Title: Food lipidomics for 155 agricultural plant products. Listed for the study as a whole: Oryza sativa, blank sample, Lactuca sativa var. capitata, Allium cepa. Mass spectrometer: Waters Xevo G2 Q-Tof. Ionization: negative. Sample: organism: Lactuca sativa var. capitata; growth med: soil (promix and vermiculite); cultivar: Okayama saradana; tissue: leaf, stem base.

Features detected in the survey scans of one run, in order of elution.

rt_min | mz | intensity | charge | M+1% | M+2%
0.28 | 583.158 | 4.6e2 | - | - | -
0.28 | 410.140 | 3.0e2 | - | - | -
0.28 | 159.027 | 2.8e2 | - | - | -
0.28 | 124.982 | 1.8e2 | - | - | -
0.28 | 177.020 | 1.6e2 | - | - | -
0.28 | 410.132 | 6.0e2 | - | - | -
0.28 | 411.141 | 4.6e2 | - | - | -
0.28 | 258.084 | 3.5e2 | - | - | -
0.29 | 685.214 | 1.9e2 | - | - | -
0.30 | 145.018 | 4.7e2 | - | - | -
0.30 | 115.004 | 3.2e2 | - | - | -
0.30 | 214.094 | 2.0e2 | - | - | -
0.30 | 277.110 | 1.7e2 | - | - | -
0.32 | 424.080 | 4.1e2 | - | - | -
0.32 | 236.004 | 1.7e2 | - | - | -
0.32 | 255.027 | 6.7e2 | - | - | -
0.32 | 489.090 | 2.2e2 | - | - | -
0.33 | 208.988 | 5.1e2 | - | - | -
0.33 | 404.101 | 4.3e2 | - | - | -
0.33 | 117.020 | 3.7e2 | - | - | -
0.33 | 411.154 | 3.6e2 | - | - | -
0.33 | 483.194 | 2.5e2 | - | - | -
0.33 | 424.086 | 2.4e2 | - | - | -
0.33 | 226.998 | 4.2e2 | - | - | -
0.34 | 174.012 | 6.0e2 | - | - | -
0.34 | 341.052 | 2.7e2 | - | - | -
0.34 | 194.057 | 1.5e2 | - | - | -
0.34 | 421.208 | 3.4e2 | - | - | -
0.34 | 715.208 | 2.3e2 | - | - | -
0.35 | 180.841 | 6.5e2 | - | - | -
0.35 | 440.111 | 2.6e2 | - | - | -
0.36 | 162.840 | 2.6e2 | - | - | -
0.36 | 256.954 | 1.9e2 | - | - | -
0.36 | 160.843 | 3.0e2 | - | - | -
0.36 | 320.713 | 2.2e2 | - | - | -
0.37 | 187.862 | 3.5e2 | - | - | -
0.38 | 134.034 | 1.6e2 | - | - | -
0.38 | 219.844 | 2.6e2 | - | - | -
0.39 | 221.845 | 2.4e2 | - | - | -
0.40 | 341.054 | 2.9e2 | - | - | -
0.40 | 228.981 | 2.2e2 | - | - | -
0.40 | 180.898 | 5.2e2 | - | - | -
0.40 | 184.918 | 3.3e2 | - | - | -
0.40 | 234.764 | 2.2e2 | - | - | -
0.40 | 162.982 | 2.1e2 | - | - | -
0.40 | 136.908 | 1.7e2 | - | - | -
0.40 | 242.177 | 1.5e2 | - | - | -
0.41 | 102.947 | 5.0e2 | - | - | -
0.41 | 178.978 | 4.2e2 | - | - | -
0.41 | 180.971 | 3.5e2 | - | - | -
0.41 | 139.897 | 2.3e2 | - | - | -
0.41 | 203.941 | 2.0e2 | - | - | -
0.41 | 178.980 | 6.7e2 | - | - | -
0.41 | 102.949 | 4.9e2 | - | - | -
0.41 | 232.767 | 3.5e2 | - | - | -
0.41 | 280.732 | 1.9e2 | - | - | -
0.41 | 166.907 | 1.7e2 | - | - | -
0.42 | 276.741 | 2.9e2 | - | - | -
0.42 | 572.219 | 2.5e2 | - | - | -
0.42 | 207.919 | 2.5e2 | - | - | -
0.42 | 144.883 | 2.2e2 | - | - | -
0.42 | 106.041 | 2.1e2 | - | - | -
0.42 | 256.959 | 1.6e2 | - | - | -
0.43 | 136.861 | 3.2e2 | - | - | -
0.43 | 329.115 | 2.7e2 | - | - | -
0.44 | 187.859 | 2.5e2 | - | - | -
0.45 | 187.865 | 3.3e2 | - | - | -
0.45 | 214.881 | 2.0e2 | - | - | -
0.46 | 252.996 | 2.6e2 | - | - | -
0.46 | 572.215 | 2.5e2 | - | - | -
0.47 | 284.070 | 1.6e2 | - | - | -
0.48 | 283.057 | 4.1e2 | - | - | -
0.48 | 123.053 | 4.5e2 | - | - | -
0.48 | 191.058 | 3.4e2 | - | - | -
0.48 | 141.867 | 2.9e2 | - | - | -
0.48 | 320.719 | 2.6e2 | - | - | -
0.49 | 137.030 | 3.7e2 | - | - | -
0.49 | 257.826 | 3.3e2 | - | - | -
0.49 | 160.841 | 3.6e2 | - | - | -
0.49 | 142.883 | 2.5e2 | - | - | -
0.49 | 295.043 | 1.9e2 | - | - | -
0.50 | 329.233 | 2.7e2 | - | - | -
0.50 | 164.841 | 2.3e2 | - | - | -
0.50 | 283.063 | 6.7e2 | - | - | -
0.51 | 162.839 | 2.9e2 | - | - | -
0.51 | 144.882 | 2.0e2 | - | - | -
0.51 | 341.050 | 2.6e2 | - | - | -
0.51 | 215.164 | 4.7e2 | - | - | -
0.51 | 239.067 | 1.9e2 | - | - | -
0.52 | 322.719 | 2.5e2 | - | - | -
0.52 | 180.921 | 1.7e2 | - | - | -
0.52 | 141.872 | 2.2e2 | - | - | -
0.53 | 109.041 | 6.1e2 | - | - | -
0.54 | 162.983 | 1.7e2 | - | - | -
0.54 | 284.064 | 1.6e2 | - | - | -
0.54 | 162.843 | 3.5e2 | - | - | -
0.54 | 695.455 | 2.3e2 | - | - | -
0.54 | 158.976 | 1.5e2 | - | - | -
0.54 | 256.957 | 1.6e2 | - | - | -
0.54 | 106.039 | 1.5e2 | - | - | -
